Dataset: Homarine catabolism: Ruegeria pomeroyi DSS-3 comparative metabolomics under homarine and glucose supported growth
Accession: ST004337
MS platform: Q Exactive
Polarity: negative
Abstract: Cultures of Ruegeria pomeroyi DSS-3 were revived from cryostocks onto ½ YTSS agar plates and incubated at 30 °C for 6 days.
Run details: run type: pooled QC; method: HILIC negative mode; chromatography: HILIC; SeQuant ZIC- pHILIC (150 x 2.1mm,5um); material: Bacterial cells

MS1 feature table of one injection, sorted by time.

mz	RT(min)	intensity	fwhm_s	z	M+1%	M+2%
199.0618	18.38	3.0e4	6	-	-	-
220.0834	18.38	3.0e4	7	-	-	-
78.9577	18.39	3.1e4	8	-	-	-
61.0046	18.41	3.8e4	15	-	-	-
115.0024	18.41	3.7e4	27	-	-	-
137.0538	18.41	3.5e4	8	-	-	-
148.0617	18.41	3.4e4	50	-	-	-
116.9583	18.41	3.1e4	28	-	-	-
143.0702	18.41	3.0e4	18	-	-	-
239.1048	18.44	3.3e4	25	-	-	-
122.0711	18.50	3.9e4	19	-	-	-
76.0027	18.52	5.3e4	9	-	-	-
199.0732	18.52	3.8e4	10	-	-	-
123.9009	18.52	2.9e4	28	-	-	-
61.0358	18.54	8.5e4	9	-	-	-
61.0162	18.54	5.0e4	10	-	-	-
93.0333	18.55	1.0e5	127	-	-	-
95.0601	18.55	4.2e4	53	-	-	-
61.0269	18.55	3.7e4	9	-	-	-
172.0700	18.55	3.6e4	26	-	-	-
199.1697	18.57	4.6e4	69	-	-	-
169.0510	18.60	4.5e4	29	-	-	-
211.0733	18.60	3.9e4	21	-	-	-
215.0934	18.60	3.2e4	9	-	-	-
61.0260	18.60	3.1e4	12	-	-	-
232.0835	18.63	4.2e4	33	-	-	-
78.9577	18.65	4.1e4	17	-	-	-
79.0289	18.65	3.9e4	26	-	-	-
94.0398	18.65	3.6e4	31	-	-	-
121.0588	18.65	3.0e4	39	-	-	-
213.0889	18.74	5.1e4	13	-	-	-
94.9629	18.74	3.7e4	23	-	-	-
119.0239	18.77	1.1e5	70	-	-	-
167.0566	18.77	3.5e4	21	-	-	-
239.1048	18.79	3.4e4	13	-	-	-
244.0840	18.79	3.0e4	10	-	-	-
214.0810	18.84	7.3e4	9	-	-	-
164.0650	18.85	3.8e4	32	-	-	-
187.0730	18.85	3.4e4	11	-	-	-
119.0351	18.85	3.4e4	9	-	-	-
188.0933	18.85	3.2e4	40	-	-	-
215.0933	18.87	3.6e4	7	-	-	-
122.9664	18.87	3.5e4	44	-	-	-
137.0538	18.95	3.7e4	29	-	-	-
218.0679	18.95	3.4e4	15	-	-	-
182.0562	18.95	3.3e4	25	-	-	-
71.0125	18.95	3.3e4	22	-	-	-
76.0027	18.96	4.7e4	17	-	-	-
219.0884	18.99	3.9e4	25	-	-	-
232.9240	18.99	3.1e4	20	-	-	-
108.0190	19.01	2.2e5	9	-	-	-
111.0187	19.01	1.5e5	46	-	-	-
69.0081	19.01	1.2e5	8	-	-	-
235.1211	19.01	3.9e4	32	-	-	-
93.0445	19.01	3.4e4	9	-	-	-
123.0300	19.01	3.2e4	20	-	-	-
322.9185	19.01	3.1e4	27	-	-	-
115.0500	19.01	3.1e4	42	-	-	-
165.0406	19.02	4.6e4	19	-	-	-
97.0030	19.02	3.7e4	41	-	-	-
84.9894	19.02	3.6e4	61	-	-	-
78.9577	19.02	3.1e4	12	-	-	-
165.0186	19.06	3.7e4	15	-	-	-
338.8946	19.10	5.1e4	6	-	-	-
147.0189	19.10	3.5e4	8	-	-	-
227.2973	19.10	3.5e4	4	-	-	-
61.0164	19.14	6.5e4	32	-	-	-
234.0992	19.15	3.3e4	8	-	-	-
107.0367	19.17	4.6e4	27	-	-	-
199.0732	19.17	3.8e4	69	-	-	-
119.0351	19.17	3.3e4	10	-	-	-
215.0933	19.17	3.2e4	15	-	-	-
61.0143	19.21	7.4e4	55	-	-	-
137.0539	19.21	4.2e4	34	-	-	-
135.0382	19.21	3.9e4	30	-	-	-
164.0649	19.21	3.8e4	69	-	-	-
122.0712	19.21	3.7e4	40	-	-	-
157.0112	19.23	3.4e4	53	-	-	-
227.2969	19.23	3.3e4	26	-	-	-
141.0659	19.25	4.7e4	10	-	-	-
153.0659	19.25	3.5e4	16	-	-	-
61.0031	19.26	6.6e4	11	-	-	-
112.0028	19.26	3.2e4	25	-	-	-
110.0347	19.28	2.4e5	60	-	-	-
214.0802	19.28	6.1e4	30	-	-	-
76.0027	19.28	4.4e4	21	-	-	-
61.0072	19.28	3.9e4	21	-	-	-
71.0125	19.28	3.9e4	26	-	-	-
123.9009	19.28	3.0e4	38	-	-	-
73.0156	19.29	3.0e4	13	-	-	-
136.0141	19.29	3.0e4	9	-	-	-
116.0242	19.34	1.1e5	19	-	-	-
255.0998	19.34	5.8e4	9	-	-	-
149.0347	19.34	5.4e4	26	-	-	-
115.0290	19.34	4.5e4	6	-	-	-
257.9472	19.34	3.5e4	8	-	-	-
119.0477	19.34	3.5e4	12	-	-	-
215.0932	19.34	3.2e4	18	-	-	-
219.0883	19.34	3.1e4	44	-	-	-
138.0662	19.36	2.3e5	38	-	-	-
147.0666	19.36	2.2e5	157	-	-	-
89.0132	19.36	1.1e5	25	-	-	-
203.0933	19.36	9.9e4	5	-	-	-
228.0886	19.36	9.0e4	12	-	-	-
61.0169	19.36	7.4e4	6	-	-	-
211.0732	19.36	6.3e4	9	-	-	-
243.0998	19.36	5.9e4	33	-	-	-
182.0562	19.36	5.8e4	9	-	-	-
242.1044	19.36	5.8e4	16	-	-	-
213.0885	19.36	5.2e4	12	-	-	-
158.0350	19.36	5.0e4	19	-	-	-
229.0841	19.36	5.0e4	26	-	-	-
79.0289	19.36	4.8e4	13	-	-	-
237.0890	19.36	4.5e4	45	-	-	-
226.0730	19.36	4.5e4	54	-	-	-
143.0352	19.36	4.4e4	9	-	-	-
95.0601	19.36	4.3e4	22	-	-	-
153.0295	19.36	4.0e4	30	-	-	-
188.0934	19.36	3.9e4	20	-	-	-
160.0701	19.36	3.8e4	22	-	-	-
167.0566	19.36	3.8e4	40	-	-	-
257.1155	19.36	3.7e4	9	-	-	-
102.0184	19.36	3.4e4	29	-	-	-
147.0553	19.36	3.3e4	53	-	-	-
192.0771	19.36	3.2e4	11	-	-	-
99.0551	19.36	3.2e4	54	-	-	-
61.0266	19.36	3.2e4	17	-	-	-
137.0709	19.36	3.1e4	13	-	-	-
93.0331	19.37	6.1e4	7	-	-	-
258.9210	19.37	5.1e4	44	-	-	-
235.1211	19.37	4.3e4	28	-	-	-
232.9240	19.39	3.2e4	14	-	-	-
61.0042	19.42	4.0e4	15	-	-	-
156.0405	19.44	4.1e4	26	-	-	-
144.9744	19.44	3.3e4	58	-	-	-
96.0190	19.45	3.0e4	22	-	-	-
278.9271	19.45	3.0e4	9	-	-	-
165.0185	19.47	4.0e4	24	-	-	-
115.0056	19.50	3.6e4	79	-	-	-
89.0231	19.51	4.9e4	44	-	-	-
172.0701	19.51	4.7e4	30	-	-	-
222.9144	19.51	4.3e4	22	-	-	-
93.0445	19.51	3.6e4	12	-	-	-
112.0504	19.51	3.1e4	19	-	-	-
116.0191	19.51	3.1e4	24	-	-	-
97.0394	19.53	1.7e5	51	-	-	-
198.9543	19.53	8.1e4	168	-	-	-
213.0888	19.53	7.6e4	11	-	-	-
240.0888	19.53	3.7e4	18	-	-	-
150.9585	19.53	3.5e4	13	-	-	-
194.9052	19.53	3.1e4	16	-	-	-
123.0382	19.56	3.8e4	8	-	-	-
103.0388	19.58	3.6e4	9	-	-	-
99.0551	19.64	3.3e4	16	-	-	-
84.9894	19.66	3.6e4	49	-	-	-
173.9768	19.67	3.3e4	58	-	-	-
100.9448	19.67	3.1e4	47	-	-	-
213.0735	19.69	6.9e4	9	-	-	-
210.0779	19.72	7.1e4	11	-	-	-
147.0553	19.72	4.1e4	18	-	-	-
165.0406	19.72	3.9e4	22	-	-	-
61.0256	19.72	3.7e4	61	-	-	-
183.0668	19.73	6.7e4	10	-	-	-
172.0507	19.73	5.1e4	8	-	-	-
220.0837	19.73	3.6e4	15	-	-	-
122.0712	19.73	3.5e4	32	-	-	-
144.0556	19.75	1.4e5	40	-	-	-
214.0809	19.75	5.8e4	8	-	-	-
213.0887	19.75	5.1e4	9	-	-	-
218.0679	19.75	4.5e4	41	-	-	-
241.0840	19.75	4.0e4	61	-	-	-
125.0709	19.75	3.6e4	22	-	-	-
242.1044	19.75	3.2e4	13	-	-	-
137.0710	19.75	3.1e4	6	-	-	-
176.0821	19.77	5.5e4	22	-	-	-
142.0400	19.77	4.7e4	9	-	-	-
119.0351	19.81	5.1e4	16	-	-	-
199.1697	19.83	4.5e4	5	-	-	-
123.0300	19.83	3.2e4	24	-	-	-
338.8951	19.84	3.7e4	39	-	-	-
61.1156	19.84	3.3e4	8	-	-	-
160.0700	19.88	3.0e4	16	-	-	-
76.9901	19.91	1.6e5	68	-	-	-
248.9731	19.91	6.3e4	14	-	-	-
192.9717	19.91	4.0e4	88	-	-	-
157.0110	19.91	3.6e4	8	-	-	-
112.0028	19.91	3.5e4	61	-	-	-
141.9652	19.91	3.3e4	8	-	-	-
227.2946	19.92	4.2e4	26	-	-	-
96.9835	19.92	4.0e4	24	-	-	-
143.0703	19.92	3.3e4	16	-	-	-
135.0382	19.92	3.2e4	28	-	-	-
61.0164	19.94	8.9e4	9	-	-	-
143.0352	19.94	3.9e4	30	-	-	-
213.0735	19.96	7.8e4	8	-	-	-
227.2013	19.96	3.5e4	24	-	-	-
168.0770	19.99	4.2e4	39	-	-	-
142.9620	20.03	3.7e4	25	-	-	-
61.0151	20.05	6.9e4	18	-	-	-
71.0125	20.05	3.8e4	29	-	-	-
103.0388	20.06	3.2e4	19	-	-	-
119.0351	20.08	4.6e4	24	-	-	-
157.0860	20.10	3.0e4	9	-	-	-
190.0615	20.11	4.2e4	20	-	-	-
99.0551	20.13	3.8e4	29	-	-	-
123.0300	20.16	4.8e4	17	-	-	-
125.0709	20.16	4.5e4	11	-	-	-
155.0452	20.16	4.4e4	41	-	-	-
121.0588	20.16	4.0e4	34	-	-	-
73.0156	20.16	3.8e4	19	-	-	-
132.0385	20.16	3.2e4	11	-	-	-
164.0569	20.16	3.0e4	6	-	-	-
82.0397	20.17	2.7e5	24	-	-	-
137.0345	20.17	1.7e5	80	-	-	-
61.1147	20.17	1.6e5	8	-	-	-
88.0027	20.17	1.3e5	40	-	-	-
127.0137	20.17	3.6e4	11	-	-	-
112.0504	20.17	3.1e4	9	-	-	-
169.0510	20.21	5.2e4	65	-	-	-
217.0838	20.21	3.8e4	11	-	-	-
206.0678	20.21	3.7e4	14	-	-	-
148.0618	20.21	3.7e4	22	-	-	-
230.0680	20.21	3.6e4	28	-	-	-
136.0142	20.21	3.0e4	13	-	-	-
174.9735	20.24	4.1e4	7	-	-	-
137.0345	20.25	1.6e5	16	-	-	-
76.0027	20.25	5.0e4	29	-	-	-
242.1044	20.25	4.9e4	14	-	-	-
164.0649	20.25	4.8e4	45	-	-	-
213.0890	20.25	4.7e4	14	-	-	-
160.0700	20.25	4.2e4	25	-	-	-
117.0446	20.25	4.0e4	38	-	-	-
123.0382	20.25	3.8e4	25	-	-	-
199.0731	20.25	3.6e4	24	-	-	-
163.0505	20.25	3.6e4	8	-	-	-
189.0410	20.25	3.6e4	24	-	-	-
151.0696	20.25	3.2e4	35	-	-	-
113.0344	20.27	1.3e5	37	-	-	-
122.9664	20.27	3.7e4	74	-	-	-
182.0563	20.27	3.5e4	39	-	-	-
98.0347	20.28	9.0e4	38	-	-	-
149.0346	20.28	6.8e4	19	-	-	-
229.0839	20.28	4.7e4	32	-	-	-
139.0138	20.28	4.3e4	15	-	-	-
146.0237	20.28	3.7e4	14	-	-	-
246.0995	20.28	3.5e4	14	-	-	-
167.0453	20.28	3.1e4	9	-	-	-
76.9867	20.30	9.2e4	12	-	-	-
61.0084	20.30	5.0e4	11	-	-	-
79.0289	20.30	4.6e4	25	-	-	-
218.1041	20.30	4.3e4	14	-	-	-
185.0461	20.30	3.6e4	42	-	-	-
178.0725	20.30	3.5e4	24	-	-	-
135.0382	20.32	3.4e4	17	-	-	-
164.0569	20.32	3.3e4	12	-	-	-
119.0432	20.32	3.0e4	21	-	-	-
97.0394	20.33	2.1e5	34	-	-	-
168.0769	20.33	5.0e4	24	-	-	-
143.0352	20.33	3.4e4	8	-	-	-
192.0771	20.33	3.2e4	25	-	-	-
122.0236	20.33	3.2e4	13	-	-	-
257.1154	20.35	3.7e4	20	-	-	-
338.8953	20.35	3.3e4	12	-	-	-
322.9184	20.38	3.0e4	22	-	-	-
100.9448	20.39	4.2e4	5	-	-	-
84.9894	20.46	3.5e4	14	-	-	-
214.0811	20.47	6.8e4	30	-	-	-
107.0367	20.47	5.1e4	9	-	-	-
61.0258	20.47	4.7e4	8	-	-	-
148.0618	20.47	3.8e4	8	-	-	-
112.0028	20.47	3.7e4	32	-	-	-
227.2913	20.47	3.5e4	14	-	-	-
139.0614	20.47	3.0e4	15	-	-	-
96.9588	20.49	2.0e5	167	-	-	-
165.0407	20.49	6.5e4	19	-	-	-
84.0442	20.49	4.3e4	28	-	-	-
143.0352	20.49	4.3e4	5	-	-	-
157.0112	20.49	3.8e4	11	-	-	-
73.0156	20.52	3.7e4	13	-	-	-
220.0835	20.52	3.5e4	39	-	-	-
158.0544	20.52	2.9e4	25	-	-	-
183.1119	20.54	1.8e5	28	-	-	-
173.1036	20.54	4.1e4	25	-	-	-
246.0994	20.54	3.4e4	15	-	-	-
126.0185	20.54	3.1e4	25	-	-	-
138.0662	20.55	2.1e5	64	-	-	-
153.0659	20.55	3.3e4	36	-	-	-
241.0841	20.57	3.9e4	40	-	-	-
199.1697	20.57	3.7e4	42	-	-	-
125.0709	20.57	3.4e4	17	-	-	-
85.0030	20.57	3.4e4	33	-	-	-
96.0442	20.57	3.0e4	8	-	-	-
97.0030	20.58	5.5e4	46	-	-	-
176.0821	20.58	5.5e4	49	-	-	-
138.0923	20.58	3.8e4	25	-	-	-
61.0166	20.65	8.3e4	12	-	-	-
173.9767	20.65	3.6e4	7	-	-	-
150.9584	20.65	3.6e4	12	-	-	-
189.0411	20.65	3.5e4	11	-	-	-
148.0618	20.66	4.7e4	11	-	-	-
244.0839	20.66	4.0e4	7	-	-	-
164.0568	20.66	3.5e4	17	-	-	-
237.0891	20.66	3.2e4	9	-	-	-
142.0399	20.68	5.6e4	32	-	-	-
188.0934	20.68	4.2e4	24	-	-	-
142.9620	20.68	2.9e4	13	-	-	-
61.0031	20.69	5.6e4	10	-	-	-
61.0058	20.69	3.7e4	8	-	-	-
199.0732	20.69	3.2e4	19	-	-	-
149.9616	20.69	3.0e4	19	-	-	-
194.0563	20.69	3.0e4	8	-	-	-
265.9100	20.72	4.3e4	11	-	-	-
93.0175	20.72	3.2e4	10	-	-	-
235.1210	20.74	3.1e4	31	-	-	-
166.9564	20.74	3.0e4	12	-	-	-
93.0445	20.76	3.5e4	44	-	-	-
172.0507	20.77	3.6e4	15	-	-	-
136.0141	20.77	3.5e4	20	-	-	-
125.0709	20.77	3.3e4	6	-	-	-
71.0125	20.77	3.2e4	6	-	-	-
185.0460	20.79	4.0e4	17	-	-	-
156.9387	20.79	3.7e4	78	-	-	-
208.9493	20.79	3.2e4	8	-	-	-
107.0367	20.80	5.1e4	15	-	-	-
226.0730	20.80	5.0e4	28	-	-	-
176.0569	20.80	4.0e4	34	-	-	-
218.1041	20.80	3.7e4	22	-	-	-
117.0445	20.80	3.5e4	19	-	-	-
215.0932	20.80	3.3e4	14	-	-	-
147.0189	20.80	3.0e4	14	-	-	-
61.0269	20.85	4.3e4	12	-	-	-
150.9583	20.85	3.2e4	5	-	-	-
215.0682	20.85	3.2e4	10	-	-	-
128.0089	20.87	3.9e4	12	-	-	-
115.0024	20.87	3.2e4	69	-	-	-
151.0696	20.87	3.1e4	19	-	-	-
255.0998	20.90	4.1e4	21	-	-	-
149.0539	20.91	5.0e4	49	-	-	-
173.9768	20.91	3.6e4	34	-	-	-
188.0933	20.91	3.1e4	21	-	-	-
147.0666	20.93	2.3e5	63	-	-	-
127.0500	20.93	1.0e5	18	-	-	-
220.0835	20.93	5.0e4	8	-	-	-
192.0771	20.93	3.4e4	15	-	-	-
149.0823	20.93	3.3e4	6	-	-	-
139.0139	20.93	3.1e4	10	-	-	-
61.0144	20.94	5.5e4	19	-	-	-
96.9835	20.94	3.5e4	41	-	-	-
244.0839	20.94	3.3e4	19	-	-	-
199.0732	20.94	3.1e4	17	-	-	-
61.0168	20.96	7.4e4	13	-	-	-
124.0140	20.96	3.9e4	14	-	-	-
215.0933	20.96	3.3e4	7	-	-	-
127.0137	20.96	3.2e4	27	-	-	-
126.0185	20.98	4.7e4	11	-	-	-
148.0618	20.98	4.3e4	13	-	-	-
123.0381	20.98	3.1e4	11	-	-	-
194.9051	20.98	3.1e4	16	-	-	-
234.0994	20.99	3.9e4	8	-	-	-
119.0351	20.99	3.5e4	25	-	-	-
112.0503	20.99	3.3e4	19	-	-	-
61.0254	21.01	4.4e4	31	-	-	-
94.9629	21.01	4.2e4	21	-	-	-
95.9789	21.02	1.7e5	41	-	-	-
196.0622	21.02	6.7e4	43	-	-	-
121.0589	21.02	3.8e4	17	-	-	-
109.0031	21.02	3.0e4	9	-	-	-
171.1382	21.04	4.6e4	95	-	-	-
100.9448	21.04	3.9e4	6	-	-	-
338.8950	21.05	4.7e4	71	-	-	-
107.0367	21.07	5.4e4	12	-	-	-
143.0352	21.07	4.2e4	34	-	-	-
93.0445	21.07	3.4e4	19	-	-	-
174.9403	21.07	3.4e4	19	-	-	-
153.0660	21.07	3.3e4	16	-	-	-
229.0839	21.09	4.6e4	9	-	-	-
147.0553	21.09	4.0e4	49	-	-	-
189.0409	21.09	3.4e4	16	-	-	-
146.0236	21.10	4.2e4	18	-	-	-
134.0712	21.12	1.4e5	61	-	-	-
243.0998	21.12	5.4e4	11	-	-	-
222.9294	21.12	3.9e4	28	-	-	-
102.0184	21.12	3.8e4	34	-	-	-
99.0074	21.12	3.6e4	6	-	-	-
116.9583	21.12	3.4e4	17	-	-	-
253.9020	21.12	3.3e4	6	-	-	-
176.0650	21.12	3.3e4	17	-	-	-
181.0723	21.12	3.1e4	20	-	-	-
156.9387	21.15	3.0e4	13	-	-	-
115.0056	21.18	4.4e4	76	-	-	-
141.9652	21.20	3.5e4	12	-	-	-
144.9744	21.20	3.2e4	26	-	-	-
140.9645	21.21	1.6e5	296	-	-	-
227.2931	21.21	4.3e4	14	-	-	-
100.9448	21.21	4.1e4	23	-	-	-
214.0809	21.23	8.2e4	27	-	-	-
141.0004	21.23	5.6e4	17	-	-	-
232.9239	21.26	3.9e4	10	-	-	-
61.0068	21.26	3.1e4	8	-	-	-
94.9917	21.27	1.7e5	106	-	-	-
